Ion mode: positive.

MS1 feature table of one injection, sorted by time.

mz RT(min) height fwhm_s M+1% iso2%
100.969 13.94 1.9e1 11 - -
112.524 13.94 1.0e1 8 - -
703.582 13.96 2.8e1 11 - -
250.882 13.96 1.8e1 10 - -
113.021 13.96 1.2e1 6 - -
663.500 13.96 7.5e0 9 - -
748.590 13.96 6.1e0 6 - -
279.177 13.96 4.1e0 8 - -
141.995 13.98 1.5e1 10 - -
183.973 13.98 1.2e1 8 - -
158.969 13.98 1.2e1 10 - -
686.561 13.98 7.1e0 7 - -
584.504 13.99 1.0e1 7 - -
103.967 13.99 8.1e0 10 - -
105.971 13.99 5.1e0 9 - -
189.944 13.99 5.1e0 8 - -
295.901 14.01 8.1e0 12 - -
114.966 14.01 8.1e0 9 - -
106.913 14.01 6.1e0 8 - -
795.577 14.01 4.1e0 10 - -
147.942 14.03 2.2e1 17 - -
186.989 14.03 2.0e1 12 - -
108.519 14.03 1.2e1 8 - -
804.640 14.03 8.1e0 11 - -
126.970 14.03 5.8e0 10 - -
284.927 14.05 1.0e1 7 - -
572.484 14.05 1.0e1 9 - -
619.471 14.05 7.1e0 9 - -
673.563 14.05 6.4e0 8 - -
176.971 14.05 3.0e0 7 - -
509.438 14.06 1.6e1 5 - -
143.006 14.06 1.3e1 9 - -
149.037 14.06 1.3e1 6 - -
465.389 14.06 6.1e0 5 - -
108.914 14.06 5.1e0 7 - -
113.971 14.08 2.5e1 29 - -
102.098 14.08 1.0e1 8 - -
927.314 14.08 9.1e0 8 - -
241.905 14.10 1.4e1 6 - -
440.386 14.10 1.2e1 5 - -
185.936 14.10 1.1e1 23 - -
183.976 14.10 1.0e1 17 - -
509.428 14.11 1.4e1 6 - -
528.452 14.11 1.4e1 13 - -
791.607 14.11 1.1e1 8 - -
642.531 14.11 9.9e0 8 - -
297.099 14.13 1.8e1 13 - -
108.524 14.13 9.1e0 6 - -
186.992 14.15 2.5e1 9 - -
747.608 14.15 2.1e1 12 36 -
352.337 14.16 1.1e1 8 - -
716.604 14.18 1.8e1 7 - -
174.973 14.18 7.5e0 8 - -
452.418 14.20 1.9e1 15 - -
153.135 14.20 1.1e1 19 - -
281.268 14.22 5.1e0 8 - -
391.309 14.23 1.9e1 5 - -
527.460 14.23 1.3e1 6 - -
116.965 14.23 1.3e1 4 - -
662.286 14.23 7.1e0 7 - -
393.826 14.23 5.1e0 11 - -
293.903 14.23 5.1e0 10 - -
380.357 14.23 4.1e0 8 - -
102.513 14.25 1.3e1 12 - -
119.965 14.25 8.1e0 8 - -
114.081 14.25 3.0e0 11 - -
615.521 14.27 2.4e1 19 - -
659.541 14.27 2.4e1 13 - -
224.004 14.27 1.8e1 21 - -
641.527 14.27 1.0e1 15 - -
100.147 14.27 5.1e0 7 - -
245.893 14.28 2.3e1 5 - -
252.874 14.28 8.1e0 8 - -
135.982 14.28 7.1e0 10 - -
928.295 14.28 7.1e0 8 - -
108.912 14.28 5.1e0 10 - -
410.385 14.32 6.1e0 6 - -
598.519 14.33 1.0e1 8 - -
571.499 14.35 2.6e1 7 - -
509.437 14.35 1.3e1 13 - -
187.937 14.35 1.2e1 8 - -
531.414 14.35 1.1e1 10 - -
760.623 14.37 1.3e1 8 - -
156.995 14.37 9.1e0 7 - -
112.976 14.37 7.1e0 12 - -
102.014 14.37 3.0e0 7 - -
452.425 14.39 1.5e1 7 - -
245.895 14.40 1.9e1 6 - -
241.900 14.40 1.5e1 11 - -
716.597 14.40 1.2e1 6 - -
100.082 14.40 9.4e0 10 - -
179.081 14.40 8.1e0 11 - -
283.289 14.42 1.0e1 9 - -
224.007 14.44 1.5e1 13 - -
281.066 14.44 9.1e0 15 - -
170.108 14.44 4.1e0 9 - -
438.405 14.45 1.7e1 14 - -
143.005 14.45 9.1e0 8 - -
113.021 14.45 4.1e0 12 - -
746.619 14.47 1.6e1 11 - -
